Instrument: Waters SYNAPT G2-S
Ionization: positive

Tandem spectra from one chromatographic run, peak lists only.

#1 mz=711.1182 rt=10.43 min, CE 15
Strong: 89.0598	507.3181	565.0142	586.8792	607.3854	638.8072	644.9982	664.1832	665.4180	675.8568	689.5544	693.8352	694.4553	702.6022

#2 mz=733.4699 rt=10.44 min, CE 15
Strong: 89.0579	103.0747	519.3170	605.3845	617.0357	668.2213	674.0255	680.4266	684.7063	719.1066	721.6147	722.0312	724.7717	733.4689

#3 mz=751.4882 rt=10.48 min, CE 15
Strong: 89.0601	573.1534	601.6988	684.4194	688.8368	709.9314	711.4363	717.4483	718.9575	721.7729	726.4427	726.6257	727.4398	727.4557

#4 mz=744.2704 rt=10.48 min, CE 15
Strong: 89.0615	151.0852	498.3036	558.7379	616.8652	676.6628	704.7065	716.6313	719.2761	733.6293	733.6464	742.4722	742.7101	744.2703

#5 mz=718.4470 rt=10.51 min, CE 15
Strong: 435.0803	552.6655	647.8054	651.4115	665.2570	676.0444	685.4332	689.0274	690.2526	694.6733	694.7168	700.9667	715.4202	718.4482

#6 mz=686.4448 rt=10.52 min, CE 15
Strong: 89.0593	133.0862	447.2702	585.8550	588.3677	658.0949	658.2419	662.7545	672.6907	676.2441	680.0270	682.0947	686.4421	686.4550

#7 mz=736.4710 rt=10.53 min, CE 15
Strong: 89.0611	133.0876	445.7865	494.3034	680.2624	689.4165	694.4308	703.4475	706.0524	709.0582	711.4412	712.2758	718.4478	726.1674

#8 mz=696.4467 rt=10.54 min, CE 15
Strong: 89.0595	251.1463	449.2661	464.5350	477.4393	548.0862	559.3448	577.5924	585.3499	611.9250	632.5980	638.5966	664.4118	696.4464

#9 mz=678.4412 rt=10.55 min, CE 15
Strong: 345.1889	519.3130	543.1475	572.0273	576.3719	616.0455	637.0515	650.5646	655.1195	656.7687	657.8988	668.9028	671.2413	676.8259

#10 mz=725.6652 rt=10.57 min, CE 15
Strong: 89.0604	403.2299	553.3409	582.3506	594.6237	666.4185	703.5818	706.7521	712.1406	715.4354	716.9391	718.2952	722.7459	725.6607

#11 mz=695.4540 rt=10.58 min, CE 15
Strong: 89.0604	199.0922	477.7901	590.1680	613.1810	654.9733	655.9174	665.4261	680.4172	686.6174	687.2762	687.5942	688.0869	695.4575

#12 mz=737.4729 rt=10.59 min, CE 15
Strong: 89.0607	519.2999	623.0551	669.8422	678.4227	692.4310	706.0583	713.4262	718.4488	720.7571	723.8355	727.0725	728.7917	737.4716

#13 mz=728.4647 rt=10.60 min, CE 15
Strong: 450.9401	457.9474	481.8116	526.1938	560.3477	587.0402	665.9061	670.8627	680.2299	698.4342	704.2748	705.6505	716.7701	723.4533

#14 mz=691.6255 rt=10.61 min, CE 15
Strong: 89.0600	296.6923	491.3009	577.3632	621.3802	622.9215	635.3931	665.4255	677.0225	680.4328	682.7603	683.5973	690.1089	691.6262

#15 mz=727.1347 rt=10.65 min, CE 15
Strong: 59.0494	89.0608	133.0864	594.7723	595.3641	623.9862	630.3887	640.7252	658.8908	662.6268	670.5903	695.4178	702.5912	706.4543

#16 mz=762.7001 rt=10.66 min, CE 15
Strong: 89.0600	370.0645	381.2239	706.4524	717.5071	718.0505	720.2694	728.3040	736.1205	738.7985	751.8187	758.5026	759.8022	760.9824

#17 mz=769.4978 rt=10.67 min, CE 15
Strong: 89.0595	669.1563	677.0289	700.9507	711.5098	721.1215	736.0511	736.2364	738.0677	738.4739	743.7877	749.1219	756.2715	767.9786

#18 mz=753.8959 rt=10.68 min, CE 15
Strong: 89.0597	391.1276	451.9391	532.8972	600.3741	601.7128	635.1976	641.0455	697.4254	706.6343	713.9583	714.6485	716.1152	741.4656

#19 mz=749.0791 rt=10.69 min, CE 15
Strong: 89.0599	133.0864	271.1579	384.4119	448.2751	475.4921	496.8140	512.3285	531.0771	630.6299	668.9210	693.9321	696.6244	717.6557

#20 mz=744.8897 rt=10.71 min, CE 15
Strong: 89.0598	133.0874	372.2293	373.2242	624.1420	692.1013	696.9278	711.2626	717.9633	719.4510	723.4645	730.7959	734.4583	735.4692

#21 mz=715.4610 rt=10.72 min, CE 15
Strong: 213.1089	373.2207	445.2790	562.0716	589.6122	676.2273	680.4054	680.6110	684.7635	688.4265	688.6226	692.7236	707.8767	710.4272

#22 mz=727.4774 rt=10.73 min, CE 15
Strong: 89.0605	403.2311	410.7387	430.9467	634.0046	648.5436	665.4098	696.4388	697.0914	706.7875	711.2998	716.6225	723.4521	727.4803

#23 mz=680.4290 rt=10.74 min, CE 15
Strong: 403.2307	456.7688	525.3334	600.9715	601.3679	630.6409	647.8165	650.5707	665.4102	673.4298	680.4216
Weak: 177.1121	593.3611	606.1215

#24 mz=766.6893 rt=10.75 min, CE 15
Strong: 133.0862	551.6859	606.7965	651.1622	665.4027	668.2682	684.6127	701.0378	736.2699	738.6348	746.5681	753.0868	755.4766	764.7296

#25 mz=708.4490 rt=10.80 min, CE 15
Strong: 89.0603	213.1108	315.1764	367.2321	431.2643	553.0120	562.6823	675.2777	680.5699	682.4314	687.4017	687.4335	697.1176	708.4397

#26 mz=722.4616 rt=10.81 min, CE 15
Strong: 505.3148	519.5717	551.9490	574.8816	613.3766	635.9301	665.9179	672.4157	688.5410	694.4254	694.7556	708.8366	708.9355	714.4418

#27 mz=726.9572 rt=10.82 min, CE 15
Strong: 87.0435	89.0599	133.0870	443.1261	459.2920	491.7842	504.3067	616.7289	621.3887	696.4449	697.0309	713.0673	726.9473	726.9629

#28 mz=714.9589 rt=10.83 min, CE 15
Strong: 89.0603	415.2683	426.2670	431.2663	434.2520	494.9795	567.3618	576.6183	666.9822	675.9334	682.6205	687.4227	710.1263	710.4411

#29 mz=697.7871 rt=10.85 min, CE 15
Strong: 89.0600	170.8618	563.3309	621.0016	641.2508	660.4119	663.4164	676.6707	677.5814	678.9148	682.6825	684.1451	688.4334	691.4417

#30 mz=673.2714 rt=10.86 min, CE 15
Strong: 89.0592	280.1985	344.2221	399.6668	434.7604	527.3164	581.3520	620.8842	644.3867	645.5947	657.4235	660.3865	660.3975	670.4319

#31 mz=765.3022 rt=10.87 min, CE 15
Strong: 89.0607	288.1906	397.9131	416.2552	455.2758	502.8282	510.3124	525.8198	562.0330	593.3721	622.6428	680.4338	692.4399	741.7547

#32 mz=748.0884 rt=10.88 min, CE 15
Strong: 89.0603	129.0919	213.1091	476.2892	503.3252	519.3061	521.3206	606.8773	629.3851	650.1684	689.7794	730.6713	736.9444	738.9765

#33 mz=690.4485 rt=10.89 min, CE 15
Strong: 364.2334	383.2421	433.2618	461.2588	478.7889	549.3849	599.8737	619.1830	658.0831	669.2459	673.6274	684.4011	688.6339	690.4391

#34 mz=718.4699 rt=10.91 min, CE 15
Strong: 76.0594	89.0606	133.0859	366.7321	564.1057	631.3817	685.7615	693.1451	694.9962	706.5999	709.4416	709.6337	711.4398	715.1652

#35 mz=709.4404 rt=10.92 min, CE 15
Strong: 257.1307	417.2494	425.9301	447.2643	476.0347	496.3182	528.6652	556.3605	657.8993	677.9736	682.4099	685.4199	699.0039	709.4382

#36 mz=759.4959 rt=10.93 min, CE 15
Strong: 89.0600	423.2658	475.2858	478.2975	639.4067	664.6667	688.8521	713.4467	728.0328	739.9640	748.1329	748.4643	749.1478	759.4857

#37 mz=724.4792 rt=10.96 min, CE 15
Strong: 89.0598	373.2154	379.7463	403.2219	489.2930	636.3864	664.9282	699.4359	706.9295	709.4390	711.8274	714.6089	722.5825	724.4688

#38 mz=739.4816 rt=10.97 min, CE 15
Strong: 59.0499	89.0594	221.1448	373.2275	544.3286	558.8438	626.7383	629.3907	663.1351	663.6810	673.0312	709.2757	713.9368	739.4901

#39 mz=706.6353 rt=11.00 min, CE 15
Strong: 89.0624	403.2339	415.2676	445.2593	539.3399	556.3202	572.3481	606.9766	614.3964	667.8292	668.0690	677.2462	705.1017	706.6362

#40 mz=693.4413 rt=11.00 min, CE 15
Strong: 103.0755	401.7491	475.7924	508.3159	563.3462	610.1633	627.3948	641.4079	653.8031	670.4021	673.1939	682.5114	685.4208	693.4349

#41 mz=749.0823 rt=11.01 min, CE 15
Strong: 87.0441	177.1111	492.5699	640.3672	648.7443	665.4158	669.0915	685.5237	720.5573	725.4696	728.7491	737.7305	746.9065	747.0761

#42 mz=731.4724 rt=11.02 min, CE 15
Strong: 89.0598	417.2592	461.2793	500.3150	519.0720	553.3330	566.7448	665.4061	675.3702	705.4485	713.2776	719.1039	719.4546	731.4819

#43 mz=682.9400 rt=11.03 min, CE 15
Strong: 329.1861	539.6664	547.3489	563.3447	572.1436	573.5946	574.7493	590.8682	619.3972	644.4058	646.7700	659.1114	660.4146	664.9317

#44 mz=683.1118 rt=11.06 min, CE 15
Strong: 213.1101	330.1753	412.6632	448.9417	505.3147	523.9877	550.9506	552.5995	577.5616	588.8665	650.6143	653.4142	669.5665	671.3717

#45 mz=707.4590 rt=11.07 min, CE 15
Strong: 89.0604	133.0865	487.2826	562.0150	586.3651	598.8755	647.8022	657.2285	671.2290	673.8193	680.6401	684.5708	685.4337	694.6408

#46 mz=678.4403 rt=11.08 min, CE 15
Strong: 133.0838	199.0977	257.1390	453.3628	491.2865	508.3026	515.3278	531.3321	567.8351	620.3920	639.7493	641.0543	652.0669	660.1965

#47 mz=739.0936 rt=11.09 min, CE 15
Strong: 89.0605	491.3025	516.5460	553.3374	568.2908	611.8026	615.3834	647.1624	665.5888	677.5945	679.0351	695.0251	709.0775	731.6194

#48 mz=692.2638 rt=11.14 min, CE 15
Strong: 89.0588	326.8779	462.1376	505.5712	579.3393	589.3920	638.1335	661.4589	667.2776	680.0744	683.9907	685.1575	692.2625	692.2736

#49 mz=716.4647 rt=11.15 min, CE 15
Strong: 89.0598	133.0853	649.4059	676.0732	678.8340	689.9010	690.0842	694.7538	695.4129	695.5800	700.2056	703.0393	704.6145	710.0035

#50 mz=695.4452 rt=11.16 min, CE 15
Strong: 368.2260	403.2485	481.3245	499.9629	570.1523	591.3610	592.0346	594.9769	601.0386	648.1397	674.4123	680.4424	681.4166	682.2013

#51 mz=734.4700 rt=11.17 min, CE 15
Strong: 89.0603	340.7131	530.3226	555.8329	562.9398	598.9670	667.8091	677.2672	685.5823	686.4537	694.6134	706.7657	716.3919	723.9114

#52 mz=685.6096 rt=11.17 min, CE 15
Strong: 307.1978	318.2676	458.4747	470.9574	527.3033	548.8203	633.9866	665.4153	666.7246	671.6719	671.8084	677.2473	677.9854	685.6124

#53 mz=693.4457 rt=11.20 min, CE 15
Strong: 89.0611	471.9524	528.1006	549.3031	558.6050	562.3531	612.3974	622.3871	639.6469	665.4065	666.4166	670.5848	671.2708	685.4418

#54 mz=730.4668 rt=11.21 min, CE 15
Strong: 336.7042	402.0428	419.2375	425.2479	593.3770	608.3648	621.9506	681.4321	686.4363	691.4289	703.9380	710.6415	712.6344	721.6081

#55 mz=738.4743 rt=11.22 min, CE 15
Strong: 159.1406	194.1911	408.2548	454.2852	489.3203	593.3441	641.6937	659.4095	666.9846	681.4338	694.4406	709.2625	712.4494	720.7634

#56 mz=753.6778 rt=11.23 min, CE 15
Strong: 89.0604	388.2307	397.2543	562.0917	578.3430	615.3724	637.3770	651.4014	695.4352	696.3911	709.5123	733.2417	741.3751	747.5157

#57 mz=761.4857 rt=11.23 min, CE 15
Strong: 89.0602	237.1595	343.2112	482.0953	525.5792	634.4147	655.6385	660.0881	701.9484	723.6638	733.5098	741.9749	761.4830	761.4958

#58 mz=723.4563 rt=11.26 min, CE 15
Strong: 417.2461	590.3515	651.9401	665.4555	668.9133	685.4352	694.7683	694.9397	696.4468	696.7795	706.4308	716.8560	723.4458	723.4613

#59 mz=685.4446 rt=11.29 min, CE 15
Strong: 89.0574	177.1130	345.2048	447.2608	469.2894	519.3026	537.8337	571.3566	591.7338	614.4244	654.9154	657.4078	679.9280	685.4355

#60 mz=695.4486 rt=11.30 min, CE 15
Strong: 89.0599	129.0710	147.1005	289.1845	395.2454	438.2709	501.9145	547.6773	591.3758	606.3794	607.3726	619.5908	625.3688	627.4227
